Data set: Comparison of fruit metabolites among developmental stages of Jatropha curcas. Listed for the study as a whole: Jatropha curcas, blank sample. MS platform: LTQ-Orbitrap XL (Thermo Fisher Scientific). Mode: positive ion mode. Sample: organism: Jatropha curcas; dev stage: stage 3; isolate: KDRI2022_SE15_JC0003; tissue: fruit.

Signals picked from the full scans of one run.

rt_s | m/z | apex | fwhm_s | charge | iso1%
539 | 157.013 | 5.9e4 | 17 | - | -
539 | 613.276 | 5.1e4 | 27 | - | -
539 | 308.523 | 4.1e4 | 15 | - | -
541 | 906.429 | 1.0e5 | 17 | 2 | 83
541 | 404.035 | 5.7e4 | 9 | - | -
541 | 676.950 | 4.9e4 | 25 | 3 | 64
543 | 188.128 | 3.0e5 | 21 | 1 | 13
543 | 612.607 | 1.1e5 | 33 | 1 | 26
543 | 437.973 | 5.7e4 | 21 | - | -
543 | 179.064 | 4.7e4 | 47 | - | -
543 | 615.035 | 3.9e4 | 13 | - | -
545 | 309.022 | 1.6e5 | 41 | - | -
545 | 145.513 | 1.0e5 | 23 | - | -
545 | 411.023 | 6.0e4 | 19 | - | -
547 | 540.946 | 4.1e5 | 336 | 1 | 5
547 | 267.268 | 7.5e4 | 768 | - | -
547 | 398.059 | 7.2e4 | 37 | - | -
547 | 235.169 | 4.4e4 | 17 | - | -
550 | 300.290 | 6.8e4 | 143 | - | -
550 | 139.531 | 6.7e4 | 14 | - | -
550 | 379.045 | 6.4e4 | 17 | - | -
550 | 235.186 | 6.0e4 | 23 | - | -
550 | 208.191 | 5.8e4 | 43 | - | -
552 | 177.034 | 4.5e5 | 16 | 1 | 9
552 | 563.933 | 5.2e4 | 30 | - | -
554 | 235.175 | 4.2e4 | 23 | - | -
558 | 130.526 | 1.3e5 | 33 | - | -
558 | 150.020 | 3.9e4 | 24 | - | -
560 | 297.058 | 1.5e5 | 30 | - | -
560 | 141.959 | 1.2e5 | 39 | - | -
560 | 415.198 | 4.1e4 | 31 | - | -
562 | 195.063 | 8.2e4 | 33 | - | -
562 | 200.044 | 5.5e4 | 33 | - | -
562 | 411.700 | 5.3e4 | 20 | - | -
562 | 172.153 | 5.1e4 | 150 | - | -
564 | 119.107 | 9.1e4 | 280 | - | -
564 | 392.287 | 8.6e4 | 584 | - | -
564 | 269.081 | 6.9e4 | 28 | - | -
564 | 233.024 | 6.2e4 | 33 | - | -
564 | 295.024 | 5.7e4 | 22 | - | -
564 | 563.330 | 4.3e4 | 25 | - | -
564 | 236.089 | 4.1e4 | 35 | - | -
564 | 301.016 | 3.8e4 | 22 | - | -
566 | 223.058 | 9.4e4 | 35 | - | -
566 | 835.410 | 3.9e4 | 52 | - | -
568 | 134.987 | 2.5e5 | 37 | - | -
568 | 385.092 | 2.2e5 | 28 | 1 | 13
568 | 176.032 | 1.1e5 | 33 | - | -
568 | 367.081 | 5.6e4 | 26 | - | -
568 | 1139.652 | 5.2e4 | 30 | - | -
568 | 150.014 | 4.1e4 | 19 | - | -
568 | 207.985 | 3.8e4 | 20 | - | -
568 | 290.076 | 3.8e4 | 20 | - | -
570 | 204.027 | 1.6e5 | 33 | - | -
570 | 444.171 | 1.3e5 | 10 | - | -
570 | 151.039 | 1.2e5 | 33 | - | -
570 | 181.011 | 5.9e4 | 28 | - | -
570 | 411.951 | 5.0e4 | 28 | - | -
570 | 279.047 | 4.1e4 | 26 | - | -
572 | 136.061 | 4.6e5 | 10 | - | -
572 | 179.013 | 9.1e4 | 31 | - | -
572 | 177.039 | 7.6e4 | 10 | - | -
572 | 205.071 | 7.3e4 | 19 | - | -
572 | 146.092 | 6.9e4 | 6 | - | -
572 | 356.119 | 5.7e4 | 6 | - | -
572 | 607.208 | 4.0e4 | 8 | - | -
574 | 348.070 | 4.4e5 | 8 | - | -
574 | 295.060 | 8.5e4 | 6 | - | -
574 | 129.127 | 4.1e4 | 65 | - | -
576 | 247.129 | 3.3e5 | 5 | - | -
576 | 137.059 | 2.9e5 | 5 | - | -
576 | 133.032 | 2.6e5 | 5 | - | -
576 | 725.235 | 2.5e5 | 8 | - | -
576 | 218.102 | 1.8e5 | 9 | - | -
576 | 175.108 | 1.4e5 | 5 | - | -
576 | 168.066 | 1.3e5 | 8 | - | -
576 | 135.065 | 1.3e5 | 7 | - | -
576 | 187.108 | 1.2e5 | 9 | - | -
576 | 221.060 | 1.1e5 | 6 | - | -
576 | 307.024 | 1.0e5 | 9 | - | -
576 | 202.029 | 9.2e4 | 6 | - | -
576 | 207.008 | 9.2e4 | 6 | - | -
576 | 159.113 | 8.9e4 | 5 | - | -
576 | 123.055 | 7.9e4 | 9 | - | -
576 | 222.097 | 7.5e4 | 9 | - | -
576 | 206.066 | 6.9e4 | 5 | - | -
576 | 354.139 | 6.4e4 | 6 | - | -
576 | 205.029 | 5.6e4 | 9 | - | -
576 | 162.112 | 5.3e4 | 8 | - | -
578 | 124.039 | 4.3e5 | 7 | - | -
578 | 187.024 | 3.8e5 | 7 | - | -
578 | 139.050 | 3.4e5 | 5 | - | -
578 | 169.013 | 1.5e5 | 7 | - | -
578 | 227.016 | 1.3e5 | 9 | - | -
578 | 242.990 | 1.3e5 | 7 | - | -
578 | 205.034 | 1.3e5 | 7 | - | -
578 | 421.019 | 1.2e5 | 9 | - | -
578 | 333.082 | 6.6e4 | 9 | - | -
580 | 122.126 | 2.4e5 | 280 | - | -
580 | 173.056 | 1.8e5 | 7 | - | -
580 | 906.428 | 1.1e5 | 15 | 2 | 104
580 | 113.023 | 9.1e4 | 7 | - | -
580 | 437.973 | 9.0e4 | 9 | - | -
580 | 145.513 | 8.6e4 | 15 | - | -
580 | 612.607 | 7.2e4 | 23 | - | -
580 | 248.032 | 5.5e4 | 5 | - | -
580 | 346.124 | 4.4e4 | 7 | - | -
582 | 308.021 | 4.2e5 | 7 | 2 | 23
582 | 601.046 | 3.6e5 | 7 | 1 | 22
582 | 212.008 | 3.1e5 | 11 | 2 | 19
582 | 147.029 | 2.6e5 | 11 | - | -
582 | 438.981 | 2.4e5 | 9 | 1 | 11
582 | 407.043 | 2.0e5 | 9 | - | -
582 | 238.092 | 1.9e5 | 9 | - | -
582 | 385.061 | 1.3e5 | 7 | - | -
582 | 157.021 | 1.1e5 | 13 | - | -
582 | 129.018 | 1.0e5 | 9 | - | -
582 | 407.031 | 9.2e4 | 9 | - | -
582 | 402.088 | 8.4e4 | 9 | - | -
582 | 157.013 | 8.3e4 | 7 | - | -
582 | 281.008 | 7.2e4 | 15 | - | -
582 | 621.052 | 7.0e4 | 7 | - | -
582 | 599.058 | 5.7e4 | 7 | - | -
582 | 615.035 | 5.6e4 | 9 | - | -
582 | 199.220 | 4.5e4 | 15 | - | -
582 | 676.616 | 4.3e4 | 9 | 3 | 99
582 | 817.032 | 4.0e4 | 7 | - | -
582 | 423.017 | 3.8e4 | 7 | - | -
584 | 1101.696 | 4.0e5 | 760 | 1 | 69
584 | 323.055 | 2.4e5 | 13 | - | -
584 | 589.083 | 1.8e5 | 13 | - | -
584 | 136.508 | 1.4e5 | 15 | - | -
584 | 302.039 | 1.2e5 | 11 | - | -
584 | 188.092 | 1.1e5 | 17 | - | -
584 | 306.988 | 1.0e5 | 13 | 1 | 23
584 | 287.980 | 1.0e5 | 15 | - | -
584 | 236.999 | 5.8e4 | 15 | - | -
584 | 210.065 | 5.4e4 | 7 | - | -
584 | 427.017 | 4.1e4 | 11 | - | -
584 | 235.003 | 3.8e4 | 15 | - | -
585 | 206.026 | 1.0e5 | 17 | - | -
585 | 206.102 | 8.1e4 | 17 | - | -
585 | 398.059 | 5.7e4 | 17 | - | -
585 | 379.045 | 4.8e4 | 13 | - | -
585 | 290.135 | 4.5e4 | 19 | - | -
587 | 309.022 | 1.4e5 | 17 | 1 | 9
587 | 199.133 | 4.6e4 | 86 | - | -
587 | 312.980 | 4.4e4 | 21 | - | -
587 | 241.180 | 4.2e4 | 71 | - | -
589 | 177.034 | 4.3e5 | 15 | - | -
589 | 269.247 | 6.5e4 | 327 | - | -
591 | 107.070 | 5.7e4 | 57 | - | -
595 | 162.076 | 2.8e5 | 22 | - | -
595 | 1120.729 | 5.5e4 | 47 | - | -
595 | 578.596 | 5.4e4 | 28 | - | -
597 | 546.278 | 7.9e4 | 29 | - | -
599 | 256.129 | 2.4e5 | 12 | - | -
599 | 297.058 | 1.9e5 | 164 | - | -
599 | 1146.754 | 1.2e5 | 138 | - | -
601 | 553.261 | 6.7e4 | 38 | - | -
603 | 130.526 | 1.3e5 | 32 | - | -
603 | 122.537 | 4.0e4 | 36 | - | -
605 | 541.281 | 1.8e5 | 91 | - | -
605 | 315.071 | 1.8e5 | 12 | - | -
605 | 145.068 | 8.7e4 | 692 | - | -
605 | 200.044 | 7.0e4 | 44 | - | -
605 | 215.139 | 5.4e4 | 18 | - | -
605 | 552.355 | 4.5e4 | 149 | - | -
605 | 553.929 | 4.5e4 | 26 | - | -
607 | 385.092 | 1.9e5 | 105 | 1 | 17
609 | 251.034 | 3.2e5 | 115 | - | -
609 | 328.321 | 1.0e5 | 151 | - | -
609 | 235.176 | 6.5e4 | 31 | - | -
609 | 367.081 | 5.6e4 | 105 | - | -
609 | 295.024 | 4.8e4 | 40 | - | -
609 | 121.120 | 4.2e4 | 22 | - | -
611 | 332.134 | 4.5e5 | 14 | 1 | 14
613 | 139.531 | 7.5e4 | 46 | - | -
615 | 213.148 | 4.8e4 | 129 | - | -
615 | 141.091 | 4.6e4 | 153 | - | -
615 | 608.954 | 3.7e4 | 53 | - | -
617 | 176.055 | 3.8e4 | 14 | - | -
619 | 170.081 | 2.2e5 | 14 | 1 | 11
619 | 130.008 | 1.8e5 | 145 | - | -
619 | 188.092 | 1.0e5 | 16 | - | -
619 | 245.113 | 9.7e4 | 14 | - | -
621 | 195.088 | 2.1e5 | 316 | - | -
621 | 206.102 | 9.1e4 | 14 | - | -
621 | 162.071 | 6.4e4 | 156 | - | -
621 | 150.020 | 4.9e4 | 8 | - | -
621 | 279.159 | 4.6e4 | 51 | - | -
621 | 1140.655 | 3.9e4 | 162 | - | -
623 | 181.011 | 8.1e4 | 119 | - | -
623 | 174.076 | 7.5e4 | 20 | - | -
623 | 314.269 | 4.0e4 | 53 | - | -
625 | 132.102 | 7.5e4 | 17 | - | -
627 | 130.050 | 4.3e5 | 13 | - | -
627 | 811.919 | 3.8e5 | 325 | - | -
627 | 180.087 | 2.7e5 | 77 | - | -
627 | 106.992 | 7.0e4 | 124 | - | -
627 | 219.134 | 5.2e4 | 16 | - | -
627 | 563.330 | 4.3e4 | 46 | - | -
629 | 551.351 | 1.9e5 | 177 | - | -
629 | 411.700 | 9.2e4 | 15 | - | -
629 | 120.024 | 8.0e4 | 120 | - | -
629 | 553.596 | 6.2e4 | 17 | - | -
629 | 235.174 | 4.9e4 | 29 | - | -
631 | 308.081 | 2.5e5 | 13 | 2 | 22
631 | 613.159 | 1.5e5 | 13 | - | -
631 | 235.185 | 8.5e4 | 13 | - | -
631 | 102.013 | 6.3e4 | 107 | - | -
635 | 319.062 | 7.1e4 | 13 | - | -
635 | 564.268 | 5.4e4 | 45 | - | -
639 | 551.853 | 1.3e5 | 304 | - | -
642 | 125.986 | 8.2e4 | 166 | - | -
645 | 297.040 | 1.1e5 | 115 | - | -
646 | 174.076 | 8.3e4 | 12 | - | -
646 | 254.009 | 4.2e4 | 104 | - | -
649 | 436.342 | 1.1e5 | 154 | - | -
649 | 176.013 | 5.7e4 | 117 | - | -
651 | 255.120 | 5.3e4 | 49 | - | -
653 | 141.959 | 1.2e5 | 169 | - | -
653 | 1139.652 | 6.8e4 | 160 | - | -
653 | 608.619 | 5.1e4 | 81 | - | -
654 | 131.052 | 9.2e4 | 336 | - | -
654 | 175.036 | 4.7e4 | 75 | - | -
657 | 246.080 | 8.5e4 | 34 | - | -
659 | 130.526 | 1.1e5 | 43 | - | -
659 | 182.985 | 1.1e5 | 166 | - | -
659 | 159.006 | 6.8e4 | 166 | - | -
659 | 207.985 | 4.9e4 | 115 | - | -
661 | 564.602 | 3.7e4 | 26 | - | -
663 | 1147.757 | 7.3e4 | 136 | 1 | 58
663 | 219.134 | 7.0e4 | 14 | - | -
665 | 1118.723 | 1.9e5 | 175 | - | -
665 | 179.013 | 1.1e5 | 162 | - | -
665 | 134.063 | 8.8e4 | 361 | - | -
665 | 284.266 | 7.8e4 | 362 | - | -
665 | 412.202 | 4.9e4 | 32 | - | -
665 | 116.976 | 4.3e4 | 36 | - | -
666 | 130.526 | 9.7e4 | 26 | - | -
670 | 563.933 | 6.4e4 | 83 | - | -
670 | 269.211 | 4.7e4 | 270 | - | -
672 | 255.232 | 1.4e5 | 357 | - | -
672 | 469.354 | 3.9e4 | 52 | - | -
676 | 281.247 | 6.8e4 | 345 | - | -
676 | 185.117 | 4.2e4 | 97 | - | -
678 | 139.531 | 5.6e4 | 45 | - | -
678 | 223.020 | 3.9e4 | 26 | - | -
680 | 237.091 | 7.2e4 | 124 | - | -
680 | 411.951 | 6.6e4 | 46 | - | -
680 | 541.615 | 5.5e4 | 39 | - | -
680 | 188.092 | 5.4e4 | 16 | - | -
682 | 132.102 | 4.3e5 | 8 | - | -
682 | 132.004 | 8.9e4 | 166 | - | -
686 | 218.060 | 1.6e5 | 171 | - | -
686 | 545.944 | 8.2e4 | 34 | - | -
688 | 223.058 | 1.3e5 | 166 | - | -
688 | 176.055 | 6.1e4 | 10 | - | -
688 | 178.036 | 4.2e4 | 118 | - | -
688 | 241.216 | 4.0e4 | 87 | - | -
692 | 147.065 | 4.2e4 | 45 | - | -
692 | 260.197 | 3.8e4 | 14 | - | -
694 | 1119.726 | 1.2e5 | 316 | - | -
694 | 189.123 | 4.8e4 | 14 | - | -
694 | 264.071 | 4.5e4 | 10 | - | -
696 | 1123.678 | 2.0e5 | 156 | - | -
696 | 489.146 | 1.0e5 | 8 | - | -
696 | 190.071 | 9.6e4 | 12 | - | -
696 | 315.040 | 8.5e4 | 10 | - | -
696 | 361.064 | 8.1e4 | 10 | - | -
696 | 183.042 | 6.9e4 | 12 | - | -
696 | 162.529 | 6.8e4 | 6 | - | -
696 | 247.129 | 6.3e4 | 12 | - | -
696 | 233.149 | 6.3e4 | 14 | - | -
696 | 449.098 | 6.2e4 | 10 | - | -
696 | 421.121 | 5.2e4 | 10 | - | -
696 | 535.270 | 4.2e4 | 73 | - | -
696 | 361.046 | 3.9e4 | 8 | - | -
698 | 139.050 | 1.4e5 | 10 | - | -
698 | 171.534 | 5.6e4 | 14 | - | -
698 | 133.049 | 3.9e4 | 14 | - | -
698 | 232.047 | 3.8e4 | 10 | - | -
700 | 812.420 | 1.1e5 | 323 | - | -
700 | 229.155 | 1.0e5 | 43 | 1 | 12
700 | 175.090 | 6.0e4 | 297 | - | -
700 | 132.099 | 5.8e4 | 10 | - | -
702 | 132.104 | 1.3e5 | 8 | - | -
702 | 235.186 | 8.5e4 | 33 | - | -
702 | 199.181 | 8.0e4 | 830 | - | -
702 | 235.175 | 6.9e4 | 47 | - | -
702 | 201.008 | 6.4e4 | 112 | - | -
702 | 102.034 | 5.8e4 | 23 | - | -
704 | 193.068 | 2.8e5 | 8 | - | -
704 | 818.914 | 2.4e5 | 323 | - | -
704 | 834.909 | 8.2e4 | 39 | - | -
704 | 385.129 | 5.9e4 | 10 | - | -
706 | 540.612 | 4.4e5 | 351 | 1 | 16
706 | 415.197 | 7.1e4 | 33 | - | -
706 | 415.448 | 5.2e4 | 19 | - | -
706 | 212.092 | 5.1e4 | 9 | - | -
710 | 323.055 | 1.1e5 | 13 | - | -
710 | 248.034 | 6.1e4 | 13 | - | -
710 | 587.940 | 5.2e4 | 15 | 3 | 86
710 | 369.061 | 4.8e4 | 11 | - | -
710 | 213.980 | 4.2e4 | 11 | - | -
712 | 230.024 | 2.7e5 | 13 | - | -
712 | 249.055 | 1.9e5 | 13 | - | -
712 | 279.029 | 1.6e5 | 11 | - | -
712 | 321.076 | 1.2e5 | 8 | - | -
712 | 165.055 | 1.1e5 | 11 | - | -
712 | 207.008 | 1.0e5 | 13 | - | -
712 | 188.997 | 7.7e4 | 13 | - | -
712 | 235.021 | 6.7e4 | 11 | - | -
712 | 441.082 | 6.2e4 | 9 | - | -
713 | 177.034 | 4.1e5 | 10 | - | -
713 | 188.055 | 2.6e5 | 12 | - | -
713 | 161.081 | 6.4e4 | 12 | - | -
713 | 143.070 | 4.3e4 | 19 | - | -
713 | 320.181 | 4.3e4 | 8 | - | -
713 | 227.139 | 4.1e4 | 17 | - | -
715 | 391.284 | 3.4e5 | 854 | - | -
715 | 818.412 | 2.6e5 | 325 | 1 | 44
715 | 834.407 | 8.4e4 | 40 | - | -
715 | 219.134 | 8.4e4 | 10 | - | -
715 | 260.160 | 7.3e4 | 8 | - | -
715 | 247.165 | 4.9e4 | 8 | - | -
715 | 170.045 | 4.5e4 | 14 | - | -
715 | 276.155 | 3.9e4 | 12 | - | -
717 | 171.149 | 4.6e5 | 837 | - | -
717 | 166.035 | 8.6e4 | 560 | - | -
719 | 193.132 | 3.7e5 | 8 | 2 | 24
719 | 247.129 | 8.4e4 | 12 | - | -
719 | 318.166 | 6.7e4 | 10 | - | -
719 | 371.315 | 4.7e4 | 217 | - | -
721 | 177.034 | 4.7e5 | 28 | - | -
721 | 348.070 | 2.2e5 | 10 | 1 | 12
721 | 227.035 | 1.1e5 | 86 | - | -
721 | 181.011 | 8.1e4 | 45 | - | -
721 | 411.951 | 5.9e4 | 19 | - | -
721 | 258.145 | 4.5e4 | 11 | - | -
721 | 365.108 | 4.3e4 | 21 | - | -
721 | 194.042 | 4.0e4 | 36 | - | -
723 | 165.055 | 2.7e5 | 8 | - | -
723 | 176.032 | 2.0e5 | 164 | - | -
723 | 233.150 | 1.3e5 | 8 | - | -
723 | 532.187 | 5.1e4 | 15 | - | -
725 | 269.081 | 2.3e5 | 41 | 1 | 8
725 | 136.076 | 1.0e5 | 9 | - | -
725 | 173.117 | 4.2e4 | 184 | - | -
727 | 250.050 | 1.8e5 | 74 | - | -
727 | 304.187 | 1.6e5 | 9 | - | -
727 | 300.108 | 6.1e4 | 11 | - | -
727 | 297.076 | 3.9e4 | 49 | - | -
729 | 161.597 | 3.9e4 | 9 | - | -
731 | 241.155 | 2.0e5 | 37 | - | -
731 | 209.024 | 9.2e4 | 84 | - | -
731 | 236.089 | 6.0e4 | 167 | - | -
731 | 329.139 | 5.9e4 | 51 | - | -
731 | 178.027 | 5.2e4 | 39 | - | -
733 | 195.063 | 1.3e5 | 164 | - | -
733 | 206.102 | 1.1e5 | 11 | - | -
733 | 247.129 | 1.0e5 | 11 | - | -
733 | 534.203 | 6.5e4 | 11 | - | -
733 | 517.176 | 6.3e4 | 7 | - | -
733 | 287.092 | 6.0e4 | 53 | - | -
733 | 235.175 | 5.5e4 | 13 | - | -
733 | 167.013 | 4.2e4 | 96 | - | -
734 | 419.214 | 5.4e4 | 7 | - | -
734 | 279.047 | 5.1e4 | 39 | - | -
734 | 251.052 | 4.1e4 | 32 | - | -
734 | 704.224 | 4.0e4 | 30 | - | -
736 | 233.024 | 1.3e5 | 15 | - | -
736 | 232.022 | 6.8e4 | 57 | - | -
736 | 260.160 | 5.1e4 | 15 | - | -
738 | 512.161 | 2.2e5 | 7 | - | -
738 | 199.029 | 1.0e5 | 167 | - | -
738 | 446.152 | 7.0e4 | 7 | - | -
738 | 237.019 | 5.7e4 | 39 | - | -
738 | 121.520 | 3.9e4 | 15 | - | -
738 | 173.030 | 3.8e4 | 63 | - | -
740 | 130.526 | 9.3e4 | 37 | - | -
740 | 228.008 | 6.2e4 | 11 | - | -
742 | 412.202 | 3.9e4 | 13 | - | -
743 | 269.101 | 2.1e5 | 7 | - | -
743 | 136.062 | 9.7e4 | 11 | - | -
743 | 136.061 | 9.5e4 | 7 | - | -
743 | 658.381 | 4.7e4 | 7 | - | -
745 | 204.027 | 3.3e5 | 164 | - | -
745 | 253.128 | 1.3e5 | 11 | - | -
745 | 270.155 | 8.8e4 | 9 | - | -
745 | 237.087 | 6.9e4 | 9 | - | -
745 | 190.995 | 5.6e4 | 120 | - | -
745 | 131.070 | 4.2e4 | 34 | - | -
747 | 130.008 | 1.5e5 | 28 | - | -
747 | 139.050 | 8.2e4 | 7 | - | -
747 | 600.178 | 8.0e4 | 9 | - | -
747 | 534.109 | 5.8e4 | 22 | - | -
747 | 268.061 | 5.4e4 | 43 | - | -
747 | 318.166 | 4.2e4 | 7 | - | -
